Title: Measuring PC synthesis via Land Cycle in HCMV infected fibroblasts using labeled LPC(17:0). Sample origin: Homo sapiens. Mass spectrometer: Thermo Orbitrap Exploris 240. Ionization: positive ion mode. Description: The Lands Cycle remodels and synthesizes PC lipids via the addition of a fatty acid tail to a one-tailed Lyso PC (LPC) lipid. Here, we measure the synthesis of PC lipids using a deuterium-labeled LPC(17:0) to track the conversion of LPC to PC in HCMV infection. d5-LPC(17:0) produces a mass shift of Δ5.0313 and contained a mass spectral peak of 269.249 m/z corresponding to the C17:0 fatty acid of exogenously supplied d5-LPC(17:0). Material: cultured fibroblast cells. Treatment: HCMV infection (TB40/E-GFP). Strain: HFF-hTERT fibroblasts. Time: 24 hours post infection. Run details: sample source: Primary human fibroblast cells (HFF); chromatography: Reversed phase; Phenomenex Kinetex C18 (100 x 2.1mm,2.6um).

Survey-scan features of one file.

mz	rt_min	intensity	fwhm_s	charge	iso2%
513.8427	0.63	2.2e5	3	-	-
485.8115	0.63	1.0e5	4	-	-
471.7957	0.63	9.6e4	4	-	-
658.5110	1.42	7.6e4	3	-	-
716.4698	1.42	6.4e4	3	-	-
660.5076	1.42	6.4e4	4	-	-
718.4668	1.43	6.5e4	3	-	-
374.7350	1.45	1.5e5	17	-	-
258.8178	1.45	8.3e4	17	-	-
376.7321	1.45	7.1e4	22	-	-
784.4395	1.46	6.5e5	23	1	55
777.4871	1.46	4.7e5	14	-	-
779.4841	1.46	3.7e5	21	-	-
769.5734	1.46	2.8e5	18	-	-
490.6522	1.46	2.4e5	28	-	-
432.6936	1.46	2.3e5	26	-	-
488.6551	1.46	2.0e5	30	-	-
372.7380	1.46	1.8e5	26	-	-
764.6183	1.46	1.8e5	13	-	-
757.6654	1.46	1.8e5	14	-	-
434.6906	1.46	1.6e5	11	-	-
256.8208	1.46	1.5e5	31	-	-
755.6688	1.46	1.5e5	16	-	-
752.7100	1.46	1.3e5	12	-	-
428.6996	1.46	1.1e5	21	-	-
766.6151	1.46	1.1e5	14	-	-
836.4069	1.46	1.0e5	10	-	-
952.3243	1.46	9.6e4	14	-	-
951.3627	1.46	9.5e4	10	1	-
750.7131	1.46	9.3e4	16	-	-
753.6715	1.46	8.6e4	18	-	-
955.8373	1.46	7.9e4	12	1	-
776.4514	1.46	7.8e4	23	-	-
747.7548	1.46	7.8e4	13	-	-
814.4175	1.46	7.1e4	13	-	-
945.4087	1.46	7.1e4	5	-	-
775.0096	1.46	6.8e4	7	-	-
1421.9804	1.46	6.3e4	4	-	-
775.4901	1.47	4.1e5	25	1	-
958.3152	1.47	3.7e5	13	-	-
774.5287	1.47	3.3e5	23	-	-
778.4485	1.47	3.3e5	26	-	-
606.5694	1.47	3.0e5	16	-	-
762.6217	1.47	3.0e5	12	-	-
765.5792	1.47	2.8e5	17	-	-
898.3598	1.47	2.5e5	19	-	-
430.6966	1.47	2.4e5	24	-	-
896.3630	1.47	2.2e5	14	-	-
760.6246	1.47	2.1e5	13	-	-
771.5705	1.47	1.7e5	14	-	-
722.4865	1.47	1.6e5	9	1	-
962.3089	1.47	1.4e5	17	-	-
1281.2901	1.47	1.4e5	15	-	-
254.8237	1.47	1.3e5	28	-	-
1280.3296	1.47	1.2e5	14	-	-
1134.1880	1.47	1.2e5	18	-	-
811.4216	1.47	1.1e5	7	-	-
955.3567	1.47	1.1e5	8	-	-
552.6049	1.47	1.1e5	6	-	-
758.6268	1.47	1.0e5	16	-	-
761.6597	1.47	9.8e4	8	-	-
781.9618	1.47	9.0e4	8	-	-
1282.3257	1.47	8.4e4	17	-	-
778.5230	1.47	8.3e4	21	-	-
1059.3658	1.47	8.0e4	8	1	-
774.0113	1.47	7.8e4	4	-	-
954.3584	1.47	7.1e4	11	-	-
752.4645	1.47	7.0e4	13	-	-
1297.1181	1.47	6.3e4	8	-	-
1308.0638	1.48	3.9e5	19	-	-
960.3120	1.48	2.6e5	15	-	-
838.4043	1.48	2.3e5	14	1	-
781.4809	1.48	2.2e5	21	-	-
954.3213	1.48	2.1e5	16	-	-
1301.1103	1.48	2.0e5	16	-	-
604.5724	1.48	2.0e5	21	-	-
788.4334	1.48	1.5e5	28	-	-
759.6625	1.48	1.4e5	12	-	-
763.5821	1.48	1.4e5	21	-	-
754.7071	1.48	1.1e5	13	-	-
1279.2933	1.48	9.2e4	18	-	-
894.3655	1.48	8.8e4	13	-	-
1130.1939	1.48	8.2e4	16	-	-
370.7411	1.48	8.1e4	23	-	-
1058.3682	1.48	7.1e4	3	-	-
951.8810	1.48	7.0e4	10	1	-
612.5605	1.48	6.7e4	11	-	-
1072.2355	1.48	6.6e4	9	-	-
956.3180	1.49	2.9e5	20	-	-
666.5251	1.49	2.1e5	19	-	-
668.5223	1.49	1.4e5	13	-	-
1020.2683	1.49	1.3e5	13	-	-
662.5316	1.49	1.2e5	15	1	-
783.4776	1.49	1.0e5	21	-	-
544.6167	1.49	8.3e4	11	-	-
1299.1884	1.49	8.2e4	14	-	-
694.5058	1.49	8.0e4	9	1	-
949.3653	1.49	7.9e4	3	1	-
1078.2266	1.49	7.6e4	6	-	-
1271.3799	1.49	7.4e4	11	-	-
720.4895	1.49	7.2e4	18	-	-
1208.7359	1.49	7.0e4	6	-	-
1284.3224	1.49	6.4e4	9	-	-
1310.0611	1.50	4.5e5	16	-	-
1306.0665	1.50	3.4e5	16	-	-
767.5763	1.50	3.3e5	16	-	-
770.5347	1.50	3.1e5	21	-	-
1303.1083	1.50	2.9e5	13	-	-
1312.0577	1.50	2.8e5	20	-	-
608.5665	1.50	2.7e5	21	-	-
840.4012	1.50	2.7e5	16	1	-
520.3326	1.50	2.4e5	20	1	-
564.3588	1.50	2.0e5	23	-	-
1288.2431	1.50	2.0e5	18	-	-
476.3065	1.50	1.8e5	23	-	-
1018.2710	1.50	1.7e5	13	-	-
726.4805	1.50	1.5e5	9	1	-
1012.2799	1.50	1.4e5	12	-	-
1307.1045	1.50	1.4e5	22	-	-
1276.3353	1.50	1.3e5	11	-	-
1366.0222	1.50	1.3e5	8	-	-
1297.1944	1.50	1.2e5	13	-	-
1294.1579	1.50	1.1e5	14	-	-
1273.3765	1.50	1.1e5	11	-	-
1275.3736	1.50	1.0e5	11	-	-
778.9661	1.50	9.5e4	5	-	-
1297.6739	1.50	8.3e4	4	-	-
1268.4203	1.50	8.1e4	11	-	-
652.4112	1.50	7.8e4	18	-	-
954.8389	1.50	7.5e4	13	-	-
670.5192	1.50	7.3e4	13	-	-
1270.4189	1.50	7.2e4	10	-	-
782.4425	1.51	7.7e5	26	1	-
780.4455	1.51	6.4e5	26	1	-
772.5317	1.51	4.0e5	20	-	-
842.3980	1.51	3.0e5	13	-	-
1296.1546	1.51	2.7e5	13	-	-
548.6108	1.51	2.5e5	24	-	-
900.3568	1.51	2.5e5	21	-	-
776.5257	1.51	2.4e5	14	-	-
1305.1057	1.51	2.4e5	16	-	-
664.5284	1.51	2.1e5	19	-	-
902.3536	1.51	2.0e5	14	-	-
1014.2770	1.51	1.9e5	14	-	-
1290.2404	1.51	1.8e5	13	-	-
546.6137	1.51	1.8e5	20	-	-
1283.2867	1.51	1.7e5	10	-	-
1302.1481	1.51	1.6e5	14	-	-
492.6492	1.51	1.6e5	28	-	-
1286.2449	1.51	1.6e5	16	-	-
1285.2857	1.51	1.5e5	14	-	-
844.3952	1.51	1.4e5	13	-	-
948.4047	1.51	1.3e5	4	-	-
1284.2493	1.51	1.3e5	11	-	-
608.3851	1.51	1.3e5	21	-	-
1292.2388	1.51	1.2e5	19	-	-
1287.2817	1.51	1.2e5	21	-	-
1132.1909	1.51	1.1e5	23	-	-
812.4203	1.51	1.1e5	8	1	-
964.3060	1.51	9.4e4	13	-	-
1316.0526	1.51	9.2e4	13	-	-
779.9646	1.51	9.1e4	8	-	-
780.9633	1.51	7.9e4	12	-	-
1056.8885	1.51	7.7e4	6	1	-
725.4824	1.51	7.7e4	13	-	-
1483.9372	1.51	7.2e4	14	-	-
1294.2333	1.51	7.1e4	18	-	-
1263.4656	1.51	7.1e4	6	-	-
773.5673	1.51	7.0e4	23	-	-
753.4634	1.51	6.9e4	13	-	-
1269.3820	1.51	6.9e4	10	-	-
957.8342	1.51	6.2e4	6	-	-
1016.2738	1.52	2.2e5	16	-	-
1298.1527	1.52	2.2e5	21	-	-
1300.1507	1.52	2.1e5	16	-	-
550.6078	1.52	2.0e5	19	-	-
1291.1991	1.52	2.0e5	14	-	-
768.5377	1.52	1.7e5	20	-	-
1314.0546	1.52	1.7e5	13	-	-
1278.3323	1.52	1.4e5	14	-	-
1076.2303	1.52	1.0e5	8	-	-
953.3599	1.52	9.7e4	16	-	-
754.4618	1.52	7.5e4	16	1	-
305.1571	1.52	7.5e4	12	-	-
1306.1366	1.52	7.5e4	6	-	-
1364.0257	1.52	6.4e4	19	-	-
946.4070	1.52	6.3e4	12	-	-
745.7578	1.52	6.2e4	7	-	-
283.1751	1.53	2.0e5	21	-	-
1295.1958	1.53	1.9e5	20	-	-
388.2542	1.53	1.9e5	18	1	-
336.1094	1.53	1.2e5	19	-	-
1289.2778	1.53	8.2e4	16	-	-
1370.0173	1.53	7.6e4	16	-	-
749.7521	1.53	7.2e4	14	-	-
494.6462	1.53	6.7e4	21	-	-
779.4502	1.53	6.3e4	12	-	-
1274.3385	1.53	6.2e4	22	-	-
370.2588	1.54	1.5e5	20	-	-
1299.1133	1.54	1.2e5	18	-	-
1481.9402	1.54	7.3e4	15	-	-
1425.9789	1.54	7.2e4	10	-	-
1304.0701	1.55	2.1e5	18	-	-
344.2279	1.55	1.5e5	19	-	-
846.3921	1.55	7.3e4	12	-	-
335.1060	1.56	6.5e5	25	-	-
773.4931	1.56	2.1e5	20	-	-
1368.0198	1.56	1.3e5	13	-	-
1304.1433	1.56	1.0e5	21	-	-
790.4303	1.56	7.3e4	12	-	-
1287.2077	1.56	6.3e4	10	-	-
1372.0140	1.56	6.2e4	5	-	-
1293.1974	1.57	2.4e5	16	-	-
357.0880	1.58	1.0e5	20	-	-
1309.1008	1.58	9.9e4	12	-	-
1302.0746	1.58	9.3e4	17	-	-
216.9227	1.58	6.7e4	16	-	-
506.0300	1.58	6.5e4	16	-	-
404.2070	1.58	6.2e4	10	-	-
1289.2038	1.59	1.4e5	12	-	-
810.4232	1.59	9.7e4	8	-	-
520.0453	1.59	9.7e4	13	-	-
414.0371	1.59	9.6e4	16	-	-
1074.2328	1.59	9.0e4	17	-	-
327.2012	1.59	9.0e4	21	-	-
1136.1856	1.59	7.2e4	21	-	-
432.2803	1.60	1.9e5	21	-	-
724.4836	1.60	1.8e5	13	-	-
610.5635	1.60	1.5e5	19	-	-
371.2986	1.60	8.7e4	16	-	-
756.7041	1.60	6.8e4	17	-	-
1292.1629	1.60	6.2e4	11	-	-
309.1263	1.61	1.7e5	28	-	-
358.2858	1.61	9.7e4	18	-	-
447.0663	1.61	8.2e4	13	-	-
347.2040	1.61	7.6e4	13	-	-
367.1322	1.63	3.4e5	26	-	-
470.1138	1.63	1.9e5	23	-	-
215.1254	1.63	9.3e4	14	-	-
771.4961	1.63	6.3e4	14	-	-
403.1025	1.64	2.2e5	23	-	-
1485.9353	1.64	8.9e4	11	-	-
382.9950	1.64	7.6e4	18	-	-
257.0995	1.65	2.5e5	21	-	-
447.1283	1.65	2.4e5	24	-	-
273.1672	1.65	1.8e5	13	-	-
372.2745	1.65	1.4e5	25	-	-
359.0259	1.65	1.0e5	16	-	-
241.2037	1.65	6.2e4	4	-	-
534.0611	1.67	8.7e4	16	-	-
237.1098	1.67	7.0e4	12	-	-
700.2239	1.68	2.2e5	20	-	-
491.1549	1.68	6.8e4	17	-	-
508.1813	1.68	6.7e4	8	-	-
595.1445	1.69	1.0e5	13	-	-
622.1639	1.69	6.5e4	9	-	-
705.1794	1.70	1.2e5	16	1	-
251.0890	1.70	8.5e4	12	-	-
223.0940	1.70	7.2e4	14	-	-
253.0170	1.70	6.5e4	14	-	-
656.1973	1.71	5.0e5	26	1	-
425.0843	1.71	4.0e5	23	-	-
431.0948	1.71	3.7e5	19	-	-
239.0889	1.71	1.6e5	19	-	-
267.0327	1.71	1.5e5	21	-	-
225.0733	1.71	1.1e5	15	-	-
320.0326	1.71	8.6e4	11	-	-
368.1356	1.71	8.0e4	14	-	-
341.1572	1.71	6.9e4	9	-	-
353.1575	1.71	6.7e4	14	-	-
469.1104	1.72	6.9e5	25	-	-
210.1100	1.72	4.5e5	20	-	-
617.1265	1.72	4.1e5	18	-	-
336.9529	1.72	3.5e5	29	1	-
370.2952	1.72	3.2e5	17	-	-
386.2902	1.72	2.9e5	21	1	-
226.1801	1.72	2.5e5	18	-	-
281.0482	1.72	2.3e5	23	-	-
464.1551	1.72	2.1e5	22	-	-
387.0571	1.72	2.1e5	18	-	-
331.2091	1.72	1.7e5	14	-	-
389.2507	1.72	1.6e5	13	-	-
578.1375	1.72	1.3e5	13	-	-
470.9927	1.72	1.2e5	21	-	-
456.9771	1.72	1.0e5	16	-	-
211.0939	1.72	1.0e5	14	-	-
243.0158	1.72	9.8e4	13	-	-
639.1708	1.72	9.4e4	14	-	-
241.0682	1.72	8.5e4	11	-	-
311.1466	1.72	7.4e4	14	-	-
252.1571	1.73	1.1e5	17	-	-
269.0995	1.73	8.9e4	14	-	-
479.0498	1.73	8.2e4	14	-	-
381.0583	1.73	6.3e4	9	-	-
248.9549	1.74	2.0e5	16	-	-
327.1050	1.74	7.1e4	16	-	-
308.9216	1.74	6.6e4	14	-	-
276.9861	1.75	4.4e5	32	-	-
295.0639	1.75	3.9e5	16	-	-
241.1046	1.75	2.4e5	20	-	-
548.0766	1.75	1.2e5	13	-	-
207.1016	1.75	1.0e5	6	-	-
269.1361	1.75	9.2e4	13	-	-
382.9041	1.75	9.1e4	10	-	-
229.1410	1.75	8.4e4	8	-	-
265.1047	1.75	8.2e4	10	-	-
277.0683	1.75	8.2e4	17	-	-
232.0387	1.75	7.6e4	13	-	-
209.0784	1.75	7.1e4	9	-	-
304.9267	1.76	2.0e5	33	-	-
281.0996	1.76	1.2e5	18	-	-
225.1096	1.76	1.1e5	11	-	-
432.0981	1.76	1.1e5	12	-	-
334.9549	1.76	9.5e4	9	-	-
442.9614	1.76	8.7e4	11	-	-
291.0018	1.78	5.3e5	28	-	-
262.9705	1.78	3.2e5	30	-	-
367.2690	1.78	2.0e5	26	-	-
418.2325	1.78	9.5e4	8	-	-
614.1781	1.78	9.3e4	11	-	-
470.9020	1.78	8.7e4	18	-	-
428.9459	1.78	8.0e4	13	-	-
240.1570	1.78	6.9e4	8	-	-
215.0401	1.79	1.5e5	24	-	-
307.0144	1.79	8.9e4	14	-	-
283.1523	1.79	6.5e4	6	-	-
253.1047	1.80	1.2e5	3	-	-
341.1958	1.80	9.4e4	13	-	-
569.1480	1.80	7.1e4	5	-	-
319.0331	1.81	7.0e5	26	-	-
305.0175	1.81	5.8e5	24	-	-
429.2482	1.81	4.3e5	16	-	-
443.3409	1.81	4.0e5	24	-	-
245.0784	1.81	2.3e5	8	-	-
513.1364	1.81	2.3e5	21	1	-
613.1748	1.81	2.3e5	26	-	-
353.1164	1.81	1.9e5	23	-	-
853.1948	1.81	1.8e5	17	1	-
283.1155	1.81	1.4e5	25	-	-
488.1100	1.81	1.0e5	9	-	-
426.0876	1.81	9.9e4	16	-	-
227.1253	1.81	9.1e4	13	-	-
355.1744	1.81	7.0e4	8	-	-
323.1848	1.81	6.4e4	10	-	-
804.2134	1.82	6.7e5	21	1	22
848.2394	1.82	5.4e5	14	-	-
661.1526	1.82	4.0e5	19	-	-
266.1726	1.82	3.3e5	18	-	-
477.2264	1.82	2.4e5	11	-	-
415.0883	1.82	2.1e5	15	-	-
809.1689	1.82	1.6e5	12	-	-
411.0260	1.82	1.1e5	14	-	-
306.0170	1.82	9.3e4	19	-	-
333.0488	1.83	7.1e5	25	1	14
350.9685	1.83	3.1e5	25	-	-
364.9842	1.83	3.0e5	25	-	-
309.0797	1.83	2.7e5	5	-	-
893.2695	1.83	1.4e5	8	-	-
446.2748	1.83	1.4e5	14	-	-
618.1299	1.83	1.3e5	18	-	-
239.1256	1.83	1.3e5	13	-	-
442.0684	1.83	1.3e5	12	-	-
486.6581	1.83	1.2e5	5	-	-
413.2537	1.83	7.9e4	4	-	-
483.2719	1.83	7.6e4	4	-	-
347.9733	1.83	7.4e4	5	-	-
435.2353	1.84	5.5e5	13	1	-
328.1447	1.84	3.6e5	15	-	-
395.2428	1.84	3.6e5	12	1	-
237.0759	1.84	2.7e5	31	-	-
420.1290	1.84	2.0e5	19	-	-
309.2272	1.84	1.6e5	6	-	-
297.1310	1.84	1.3e5	8	-	-
401.0726	1.84	1.3e5	17	-	-
407.0312	1.85	1.7e5	11	-	-
378.9999	1.85	1.7e5	25	-	-
243.0758	1.85	1.5e5	9	-	-
295.1151	1.85	1.2e5	20	-	-
439.0575	1.85	1.1e5	8	-	-
319.9419	1.85	1.0e5	16	-	-
281.1361	1.85	7.6e4	16	-	-
332.9580	1.87	5.4e5	26	1	-
346.9736	1.87	2.9e5	19	-	-
393.0157	1.87	1.8e5	16	-	-
433.2193	1.87	1.3e5	4	-	-
576.1079	1.87	9.2e4	6	-	-
467.2249	1.87	8.1e4	9	-	-
472.2711	1.88	1.5e5	13	-	-
247.1071	1.88	1.3e5	12	-	-
232.9599	1.88	1.3e5	7	-	-
411.2376	1.89	3.5e5	19	1	-
339.1800	1.89	2.3e5	9	-	-
410.9355	1.89	2.2e5	28	-	-
436.2690	1.89	1.4e5	8	-	-
217.1071	1.89	1.2e5	24	-	-
425.0418	1.89	1.2e5	18	-	-
243.1203	1.89	1.1e5	13	-	-
496.1295	1.90	6.0e5	19	1	-
203.0038	1.90	3.7e5	19	-	-
452.2335	1.90	2.9e5	12	-	-
